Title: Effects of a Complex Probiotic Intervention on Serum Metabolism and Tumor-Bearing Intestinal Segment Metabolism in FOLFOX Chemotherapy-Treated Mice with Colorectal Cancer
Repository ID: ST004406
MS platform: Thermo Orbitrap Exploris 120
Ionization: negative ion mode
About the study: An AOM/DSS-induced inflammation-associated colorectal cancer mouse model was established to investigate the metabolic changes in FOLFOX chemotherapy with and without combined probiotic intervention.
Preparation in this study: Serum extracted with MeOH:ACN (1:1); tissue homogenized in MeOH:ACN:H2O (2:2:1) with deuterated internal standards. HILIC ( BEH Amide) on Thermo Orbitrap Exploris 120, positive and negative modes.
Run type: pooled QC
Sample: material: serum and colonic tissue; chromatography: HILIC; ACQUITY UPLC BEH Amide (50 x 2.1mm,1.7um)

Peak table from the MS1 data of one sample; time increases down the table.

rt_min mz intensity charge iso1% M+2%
1.52 132.946 1.8e5 - - -
1.52 167.034 1.8e5 - - -
1.52 565.322 1.5e5 - - -
1.53 410.150 7.9e5 1 19 31
1.53 233.029 7.8e5 - - -
1.53 263.139 7.5e5 - - -
1.53 408.282 6.1e5 1 18 -
1.53 437.169 5.7e5 1 22 -
1.53 374.174 5.7e5 1 26 -
1.53 572.241 4.7e5 1 25 34
1.53 305.054 4.4e5 - - -
1.53 191.078 3.2e5 - - -
1.53 242.996 3.2e5 - - -
1.53 588.215 3.1e5 - - -
1.53 332.072 2.7e5 - - -
1.53 615.234 2.3e5 - - -
1.53 176.980 2.3e5 - - -
1.53 285.170 2.2e5 - - -
1.53 307.050 1.7e5 - - -
1.53 628.337 1.4e5 - - -
1.55 192.033 6.1e5 - - -
1.55 503.266 4.8e5 - - -
1.55 197.942 4.8e5 - - -
1.55 543.317 4.1e5 1 33 -
1.55 655.274 2.5e5 - - -
1.55 392.209 2.4e5 - - -
1.55 599.260 2.4e5 - - -
1.55 372.212 2.2e5 - - -
1.56 224.961 1.2e6 - - -
1.56 141.980 8.9e5 - - -
1.56 261.127 7.8e5 - - -
1.56 240.935 4.6e5 - - -
1.56 302.957 3.9e5 - - -
1.56 318.931 2.8e5 - - -
1.56 261.043 2.6e5 - - -
1.56 213.916 2.2e5 - - -
1.56 465.237 2.1e5 - - -
1.56 199.939 1.8e5 - - -
1.56 489.281 1.6e5 - - -
1.57 117.019 1.4e6 - - -
1.57 334.085 1.1e6 1 16 -
1.57 470.275 7.3e5 1 26 15
1.57 142.025 4.2e5 - - -
1.57 99.021 2.5e5 - - -
1.57 202.053 1.8e5 - - -
1.57 408.189 1.5e5 - - -
1.58 178.050 9.8e5 - - -
1.58 182.075 9.3e5 - - -
1.58 241.040 6.6e5 - - -
1.58 131.034 5.9e5 - - -
1.58 219.058 5.0e5 - - -
1.58 506.310 3.3e5 1 35 -
1.58 257.014 2.7e5 - - -
1.58 243.037 2.7e5 - - -
1.58 184.097 2.1e5 - - -
1.58 591.368 2.0e5 - - -
1.58 221.055 1.9e5 - - -
1.58 133.050 1.5e5 - - -
1.58 277.050 1.5e5 - - -
1.59 223.075 1.9e6 1 7 7
1.59 188.092 8.9e5 - - -
1.59 102.031 6.8e5 - - -
1.59 847.639 6.3e5 1 46 37
1.59 375.108 5.6e5 - - -
1.59 180.033 4.8e5 - - -
1.59 268.059 4.5e5 - - -
1.59 874.661 4.4e5 1 55 -
1.59 265.084 3.7e5 - - -
1.59 357.097 3.1e5 - - -
1.59 374.124 2.8e5 - - -
1.59 139.092 2.4e5 - - -
1.59 284.033 2.2e5 - - -
1.59 304.095 1.9e5 - - -
1.59 469.307 1.5e5 - - -
1.60 869.672 8.9e5 1 49 -
1.60 845.628 8.3e5 1 72 -
1.60 872.647 7.0e5 1 53 -
1.60 871.688 6.0e5 1 39 -
1.60 176.038 5.2e5 - - -
1.60 87.045 4.4e5 - - -
1.60 310.114 2.8e5 - - -
1.60 155.983 2.7e5 - - -
1.60 213.066 2.5e5 - - -
1.60 406.196 2.5e5 - - -
1.60 867.657 1.9e5 - - -
1.60 185.038 1.8e5 - - -
1.60 295.608 1.6e5 - - -
1.60 146.024 1.6e5 - - -
1.61 285.206 5.4e5 1 17 -
1.61 403.083 2.3e5 - - -
1.61 844.613 2.3e5 - - -
1.61 469.192 1.8e5 - - -
1.61 442.173 1.7e5 - - -
1.61 215.032 1.5e5 - - -
1.61 227.128 1.5e5 - - -
1.62 333.111 1.3e6 1 14 -
1.62 273.006 8.2e5 - - -
1.62 172.097 6.2e5 - - -
1.62 396.107 5.1e5 - - -
1.62 819.606 2.6e5 1 43 -
1.62 148.040 2.4e5 - - -
1.62 219.038 1.8e5 - - -
1.62 841.642 1.7e5 - - -
1.62 843.657 1.5e5 - - -
1.63 180.027 5.1e5 - - -
1.63 283.190 3.4e5 - - -
1.63 818.596 2.8e5 - - -
1.63 192.958 2.4e5 - - -
1.63 369.088 2.0e5 - - -
1.63 365.232 1.6e5 - - -
1.64 199.037 1.2e6 - - -
1.64 301.069 6.3e5 - - -
1.64 240.035 5.0e5 - - -
1.64 791.577 4.6e5 - - -
1.64 201.033 4.2e5 - - -
1.64 98.020 3.7e5 - - -
1.64 815.626 3.3e5 1 51 -
1.64 208.060 3.2e5 - - -
1.64 158.060 3.0e5 - - -
1.64 324.122 2.2e5 - - -
1.64 354.039 2.0e5 - - -
1.64 72.009 1.9e5 - - -
1.64 279.083 1.8e5 - - -
1.64 236.991 1.6e5 - - -
1.64 195.810 1.5e5 - - -
1.64 179.055 1.5e5 - - -
1.66 293.065 3.2e5 - - -
1.66 441.239 2.8e5 - - -
1.66 163.061 2.7e5 - - -
1.66 197.807 2.4e5 - - -
1.66 256.012 1.8e5 - - -
1.67 151.039 1.5e6 1 10 -
1.67 546.391 6.2e5 1 36 -
1.67 790.570 5.6e5 - - -
1.67 107.050 5.3e5 - - -
1.67 296.099 4.6e5 - - -
1.67 248.012 3.0e5 - - -
1.67 143.991 2.7e5 - - -
1.67 295.061 2.6e5 - - -
1.67 112.003 2.2e5 - - -
1.67 257.088 2.0e5 - - -
1.67 811.467 1.8e5 - - -
1.67 797.491 1.7e5 - - -
1.67 233.041 1.6e5 - - -
1.68 787.595 1.2e6 1 51 -
1.68 789.610 8.4e5 1 44 -
1.68 405.263 8.2e5 1 26 -
1.68 382.080 7.3e5 - - -
1.68 762.540 6.1e5 - - -
1.68 792.584 5.8e5 1 42 -
1.68 203.022 4.7e5 - - -
1.68 853.605 4.0e5 1 48 -
1.68 822.511 3.9e5 1 50 40
1.68 849.531 3.7e5 - - -
1.68 838.485 3.6e5 1 48 41
1.68 275.031 3.3e5 - - -
1.68 142.050 3.3e5 - - -
1.68 148.043 3.2e5 - - -
1.68 381.096 3.1e5 - - -
1.68 865.505 2.9e5 1 41 -
1.68 364.069 2.8e5 - - -
1.68 227.201 2.7e5 - - -
1.68 158.082 2.5e5 - - -
1.68 81.949 2.5e5 - - -
1.68 226.030 2.3e5 - - -
1.68 219.977 2.3e5 - - -
1.68 390.194 2.3e5 - - -
1.68 228.027 2.3e5 - - -
1.68 795.494 2.2e5 - - -
1.68 235.973 2.1e5 - - -
1.68 454.118 1.9e5 - - -
1.68 723.518 1.8e5 - - -
1.68 213.087 1.7e5 - - -
1.68 813.466 1.5e5 - - -
1.68 171.040 1.5e5 - - -
1.68 182.012 1.4e5 - - -
1.69 763.553 1.3e6 - - -
1.69 115.040 1.0e6 - - -
1.69 735.519 7.0e5 1 57 -
1.69 84.620 6.5e5 - - -
1.69 327.134 6.4e5 - - -
1.69 253.048 5.1e5 - - -
1.69 453.153 4.6e5 - - -
1.69 231.044 3.0e5 - - -
1.69 602.300 2.9e5 - - -
1.69 211.027 2.9e5 - - -
1.69 272.056 2.6e5 - - -
1.69 892.620 2.6e5 1 54 -
1.69 197.056 2.4e5 - - -
1.69 276.071 2.2e5 - - -
1.69 99.021 2.0e5 - - -
1.69 174.991 2.0e5 - - -
1.69 294.039 1.8e5 - - -
1.69 751.545 1.4e5 - - -
1.70 156.990 1.7e6 - - -
1.70 288.618 1.3e6 2 39 -
1.70 83.025 4.5e5 - - -
1.70 84.951 2.4e5 - - -
1.70 819.539 2.2e5 1 46 -
1.70 154.050 2.2e5 - - -
